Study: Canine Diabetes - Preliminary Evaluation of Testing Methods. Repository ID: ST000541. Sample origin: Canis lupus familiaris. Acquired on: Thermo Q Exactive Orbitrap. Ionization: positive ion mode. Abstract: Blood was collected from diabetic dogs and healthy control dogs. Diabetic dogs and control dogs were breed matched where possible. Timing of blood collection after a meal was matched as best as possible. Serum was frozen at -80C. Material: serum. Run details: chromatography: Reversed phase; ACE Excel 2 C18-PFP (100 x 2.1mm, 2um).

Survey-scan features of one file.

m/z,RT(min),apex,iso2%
107.049,10.00,1.7e5,-
377.078,10.00,1.7e5,-
305.044,10.00,1.7e5,-
361.106,10.00,1.7e5,-
516.298,10.00,1.6e5,-
224.128,10.00,1.6e5,-
533.324,10.00,1.5e5,-
277.027,10.00,1.5e5,-
279.156,10.00,1.4e5,-
160.530,10.00,1.3e5,-
498.288,10.00,1.3e5,-
131.031,10.00,1.3e5,-
84.058,10.00,9.7e4,-
98.096,10.00,8.7e4,-
158.190,10.00,7.7e4,-
230.175,10.01,4.2e5,-
212.164,10.01,2.1e5,-
197.153,10.01,1.2e5,-
221.092,10.02,2.4e5,-
377.185,10.02,1.8e5,-
151.111,10.02,1.4e5,-
265.081,10.04,6.6e5,-
90.507,10.04,3.4e5,-
216.195,10.04,2.2e5,-
169.122,10.04,1.6e5,-
203.081,10.04,1.4e5,-
191.164,10.04,1.1e5,-
223.169,10.05,2.8e5,-
263.161,10.05,2.6e5,-
162.076,10.05,2.3e5,-
214.619,10.05,9.1e4,-
237.109,10.08,1.8e5,-
83.517,10.09,2.0e5,-
135.117,10.10,4.1e5,-
82.537,10.10,3.2e5,-
193.973,10.10,1.9e5,-
177.127,10.10,1.3e5,-
77.999,10.11,1.2e5,-
295.151,10.11,1.0e5,-
225.111,10.11,1.0e5,-
131.552,10.11,9.1e4,-
193.122,10.12,8.3e4,-
79.018,10.14,1.9e5,-
162.076,10.14,1.7e5,-
152.947,10.14,8.9e4,-
90.507,10.15,4.1e5,-
323.146,10.15,1.2e5,-
311.146,10.16,1.8e5,-
143.106,10.16,1.4e5,-
115.112,10.16,1.3e5,-
173.154,10.16,8.9e4,-
208.190,10.16,8.5e4,-
209.117,10.18,9.0e5,-
347.229,10.18,1.5e5,-
183.138,10.18,8.8e4,-
296.970,10.18,8.0e4,-
102.141,10.19,8.5e4,-
106.029,10.22,1.8e5,-
228.101,10.22,7.5e4,-
349.258,10.23,1.7e5,-
82.537,10.24,3.1e5,-
124.543,10.25,2.1e5,-
89.008,10.25,1.4e5,-
82.022,10.27,5.6e5,-
83.517,10.28,2.2e5,-
79.018,10.28,1.8e5,-
295.151,10.28,8.0e4,-
146.499,10.28,7.4e4,-
221.091,10.29,2.3e5,-
94.546,10.29,2.1e5,-
82.537,10.32,3.1e5,-
188.070,10.33,9.0e5,-
317.210,10.33,4.9e5,-
388.268,10.33,3.9e5,-
393.224,10.33,2.9e5,-
500.378,10.33,2.5e5,-
170.060,10.33,2.0e5,-
225.611,10.33,1.9e5,-
311.146,10.33,1.7e5,-
171.138,10.33,1.2e5,-
234.146,10.33,1.1e5,-
291.195,10.33,9.5e4,-
309.205,10.33,9.4e4,-
237.147,10.33,7.9e4,-
227.127,10.34,1.1e5,-
73.532,10.37,1.4e5,-
88.509,10.37,1.1e5,-
381.187,10.37,7.4e4,-
123.049,10.38,8.5e5,-
291.216,10.38,2.0e5,-
387.273,10.38,1.8e5,-
313.198,10.38,1.8e5,-
308.242,10.38,1.6e5,-
427.265,10.38,1.4e5,-
288.216,10.40,1.8e5,-
92.522,10.41,3.1e5,-
109.042,10.41,2.3e5,-
83.517,10.41,1.9e5,-
250.143,10.44,3.2e5,-
123.080,10.44,2.3e5,-
181.122,10.44,1.3e5,-
199.132,10.44,1.0e5,-
144.138,10.44,9.5e4,-
217.143,10.44,9.3e4,-
95.044,10.45,2.8e5,-
369.188,10.45,9.6e4,-
427.266,10.46,9.5e5,-
405.284,10.46,6.7e5,-
242.632,10.46,3.5e5,-
102.006,10.46,2.6e5,-
387.273,10.46,2.4e5,-
422.310,10.46,2.1e5,-
222.119,10.46,1.4e5,-
92.522,10.48,3.3e5,-
177.078,10.48,1.6e5,-
255.122,10.49,1.5e5,-
155.106,10.50,2.4e5,-
91.504,10.51,2.1e5,-
289.154,10.53,2.5e5,-
79.018,10.53,2.0e5,-
83.517,10.53,1.8e5,-
266.172,10.54,6.0e5,-
82.537,10.54,2.7e5,-
130.065,10.56,3.3e5,-
73.532,10.56,1.5e5,-
188.070,10.56,1.2e5,-
289.140,10.56,9.6e4,-
267.158,10.56,8.3e4,-
90.507,10.57,5.0e5,-
82.022,10.58,5.2e5,-
242.632,10.58,3.3e5,-
222.119,10.58,1.4e5,-
82.019,10.58,1.1e5,-
387.273,10.59,3.8e5,-
405.284,10.59,3.3e5,-
422.310,10.59,2.2e5,-
323.146,10.59,1.7e5,-
235.130,10.59,1.2e5,-
213.148,10.59,1.1e5,-
230.174,10.59,1.1e5,-
195.138,10.59,7.7e4,-
209.153,10.62,1.6e5,-
155.143,10.64,1.7e5,-
199.180,10.67,2.6e5,-
180.528,10.67,2.0e5,-
215.127,10.67,9.0e4,-
256.107,10.68,2.0e5,-
210.185,10.69,4.0e5,-
277.143,10.69,3.6e5,-
295.152,10.69,7.7e4,-
89.507,10.71,9.5e5,-
236.162,10.71,2.6e5,-
214.180,10.71,2.2e5,-
558.420,10.72,2.5e5,-
218.153,10.74,3.4e5,-
398.311,10.74,1.0e5,-
442.337,10.75,7.7e4,-
353.232,10.76,4.3e5,-
335.221,10.76,4.1e5,-
216.606,10.76,1.4e5,-
317.210,10.76,1.2e5,-
151.111,10.76,7.8e4,-
91.504,10.78,2.5e5,-
311.146,10.78,9.3e4,-
327.141,10.79,1.7e5,-
89.008,10.80,1.7e5,-
73.532,10.80,1.3e5,-
82.537,10.81,2.9e5,-
166.086,10.81,1.2e5,-
500.303,10.81,1.1e5,-
339.141,10.81,8.9e4,-
225.998,10.85,2.6e5,-
89.008,10.85,1.6e5,-
187.126,10.86,7.4e5,-
427.265,10.86,1.2e5,-
112.076,10.87,8.1e5,-
86.096,10.87,5.5e5,-
148.549,10.87,5.0e5,-
199.107,10.87,4.4e5,-
84.064,10.87,4.4e5,-
215.578,10.87,3.7e5,-
147.569,10.87,3.4e5,-
276.117,10.87,2.9e5,-
352.153,10.87,2.6e5,-
127.056,10.87,2.6e5,-
311.127,10.87,2.2e5,-
106.041,10.87,1.9e5,-
296.091,10.87,1.9e5,-
255.064,10.87,1.9e5,-
157.555,10.87,1.8e5,-
134.540,10.87,1.7e5,-
136.062,10.87,1.5e5,-
155.054,10.87,1.4e5,-
317.148,10.87,1.3e5,-
203.121,10.87,1.1e5,-
115.046,10.87,1.0e5,-
139.079,10.87,1.0e5,-
370.126,10.87,8.3e4,-
357.132,10.87,7.8e4,-
118.566,10.87,7.7e4,-
128.551,10.87,7.5e4,-
467.094,10.89,2.7e5,-
79.018,10.89,1.8e5,-
99.014,10.89,1.3e5,-
202.216,10.89,1.3e5,-
369.189,10.89,7.5e4,-
261.109,10.91,3.0e5,-
163.075,10.91,8.4e4,-
269.138,10.93,5.1e5,-
73.532,10.93,1.3e5,-
353.229,10.94,8.8e5,-
205.614,10.94,7.4e5,-
313.237,10.94,6.2e5,-
348.274,10.94,2.4e5,-
513.337,10.94,1.9e5,-
139.112,10.94,1.3e5,-
185.153,10.94,1.0e5,-
163.111,10.94,8.9e4,-
391.283,10.96,7.9e4,-
89.008,10.97,2.1e5,-
366.284,10.97,1.9e5,-
371.240,10.97,9.6e4,-
349.257,10.97,7.4e4,-
92.522,10.98,2.5e5,-
83.517,10.98,1.4e5,-
512.334,10.99,6.9e5,-
104.107,10.99,3.7e5,-
275.644,10.99,1.7e5,-
253.104,10.99,1.1e5,-
89.507,11.01,9.4e5,-
90.507,11.01,8.0e5,-
95.044,11.01,2.9e5,-
99.014,11.01,1.3e5,-
82.022,11.02,4.6e5,-
261.109,11.03,6.1e5,-
239.127,11.03,1.6e5,-
73.532,11.03,1.2e5,-
90.504,11.03,9.8e4,-
163.075,11.03,9.2e4,-
348.273,11.06,3.6e5,-
213.600,11.06,1.3e5,-
251.163,11.06,1.2e5,-
322.185,11.06,8.7e4,-
192.138,11.07,9.5e5,-
313.236,11.07,7.5e5,-
205.614,11.07,7.5e5,-
405.284,11.07,6.1e5,-
295.226,11.07,5.8e5,-
327.141,11.07,3.2e5,-
222.119,11.07,2.2e5,-
185.116,11.07,1.7e5,-
387.273,11.07,1.4e5,-
235.113,11.07,1.3e5,-
385.183,11.07,9.8e4,-
195.174,11.09,2.5e5,-
177.163,11.09,1.4e5,-
343.187,11.09,1.2e5,-
199.169,11.09,1.2e5,-
235.167,11.09,8.3e4,-
91.504,11.10,3.2e5,-
616.463,11.10,2.0e5,-
99.014,11.11,1.3e5,-
73.532,11.11,1.2e5,-
500.379,11.13,1.2e5,-
82.019,11.13,8.9e4,-
544.405,11.13,8.2e4,-
89.507,11.14,8.2e5,-
253.081,11.14,8.0e5,-
209.092,11.14,3.5e5,-
311.146,11.14,1.2e5,-
309.144,11.14,1.1e5,-
172.169,11.14,9.7e4,-
111.055,11.14,9.3e4,-
181.040,11.15,2.5e5,-
92.522,11.15,2.3e5,-
223.063,11.15,1.2e5,-
90.507,11.17,8.5e5,-
157.122,11.17,2.2e5,-
89.008,11.17,1.9e5,-
134.045,11.18,8.1e5,-
196.096,11.18,4.2e5,-
178.034,11.18,1.7e5,-
456.352,11.18,1.6e5,-
149.521,11.18,1.2e5,-
293.172,11.18,9.9e4,-
341.156,11.19,7.9e4,-
82.537,11.20,2.6e5,-
183.138,11.21,1.1e5,-
412.326,11.23,1.9e5,-
73.532,11.23,1.1e5,-
398.292,11.24,7.7e4,-
82.022,11.25,4.4e5,-
89.008,11.25,2.1e5,-
168.085,11.25,1.4e5,-
215.164,11.27,3.9e5,-
197.153,11.27,1.7e5,-
211.169,11.28,2.7e5,-
88.076,11.28,2.5e5,-
134.045,11.29,6.8e5,-
268.188,11.29,4.5e5,-
273.253,11.29,2.6e5,-
82.537,11.29,2.2e5,-
193.158,11.29,1.7e5,-
178.034,11.29,1.5e5,-
263.163,11.29,8.3e4,-
111.051,11.29,7.3e4,-
154.088,11.31,7.3e4,-
174.601,11.32,4.0e5,-
73.532,11.32,1.2e5,-
229.179,11.32,9.8e4,-
225.111,11.32,7.6e4,-
118.046,11.32,7.6e4,-
90.507,11.33,9.6e5,-
266.151,11.33,2.5e5,6
281.172,11.33,9.1e4,-
690.499,11.33,8.8e4,-
175.148,11.33,8.5e4,-
91.008,11.33,8.1e4,-
92.522,11.35,2.2e5,-
259.237,11.35,1.8e5,-
225.195,11.36,3.2e5,-
82.022,11.37,3.8e5,-
89.507,11.38,8.9e5,-
331.247,11.38,2.2e5,-
83.517,11.38,1.5e5,-
646.473,11.38,1.2e5,-
163.093,11.38,1.1e5,-
90.507,11.40,9.8e5,-
229.122,11.40,4.8e5,-
91.504,11.40,4.0e5,-
181.122,11.40,1.2e5,-
144.048,11.41,1.7e5,-
149.023,11.41,1.2e5,-
353.230,11.41,9.4e4,-
223.096,11.41,8.5e4,-
164.060,11.42,6.3e5,-
154.034,11.42,4.9e5,-
229.049,11.42,4.1e5,-
186.055,11.42,4.1e5,-
173.046,11.42,3.4e5,-
151.533,11.42,2.9e5,-
386.138,11.42,2.5e5,-
152.533,11.42,2.5e5,-
376.201,11.42,2.3e5,-
145.530,11.42,2.2e5,-
310.102,11.42,2.2e5,-
172.046,11.42,2.1e5,-
103.054,11.42,2.0e5,-
131.049,11.42,2.0e5,-
149.059,11.42,1.8e5,-
193.573,11.42,1.8e5,-
330.075,11.42,1.5e5,-
167.538,11.42,1.4e5,-
345.111,11.42,1.4e5,-
156.071,11.42,1.4e5,-
102.063,11.42,1.3e5,-
190.086,11.42,1.3e5,-
144.563,11.42,1.2e5,-
289.049,11.42,1.2e5,-
350.090,11.42,1.2e5,-
152.552,11.42,1.1e5,-
174.044,11.42,1.1e5,-
102.065,11.42,8.4e4,-
135.558,11.42,7.8e4,-
84.064,11.43,7.3e5,-
171.138,11.43,2.0e5,-
602.448,11.43,1.6e5,-
84.058,11.43,1.3e5,-
98.096,11.43,7.9e4,-
159.091,11.44,9.8e5,-
163.052,11.44,8.7e5,-
327.131,11.44,8.3e5,-
130.065,11.44,8.2e5,-
231.076,11.44,5.8e5,-
301.074,11.44,4.4e5,-
172.038,11.44,4.3e5,-
328.059,11.44,3.4e5,-
171.038,11.44,3.3e5,-
97.076,11.44,2.6e5,-
146.060,11.44,2.3e5,-
132.080,11.44,1.7e5,-
147.068,11.44,1.5e5,-
170.540,11.44,1.4e5,-
150.525,11.44,1.2e5,-
674.505,11.44,1.1e5,-
304.141,11.44,1.1e5,-
118.065,11.44,1.1e5,-
144.081,11.44,7.8e4,-
183.565,11.46,1.6e5,-
384.122,11.46,1.6e5,-
142.539,11.46,1.4e5,-
389.101,11.46,1.1e5,-
424.326,11.47,2.8e5,-
89.008,11.47,2.2e5,-
172.169,11.47,2.0e5,-
471.339,11.47,1.3e5,-
493.353,11.47,1.1e5,-
102.141,11.47,7.6e4,-
407.299,11.47,7.5e4,-
429.281,11.48,9.9e4,-
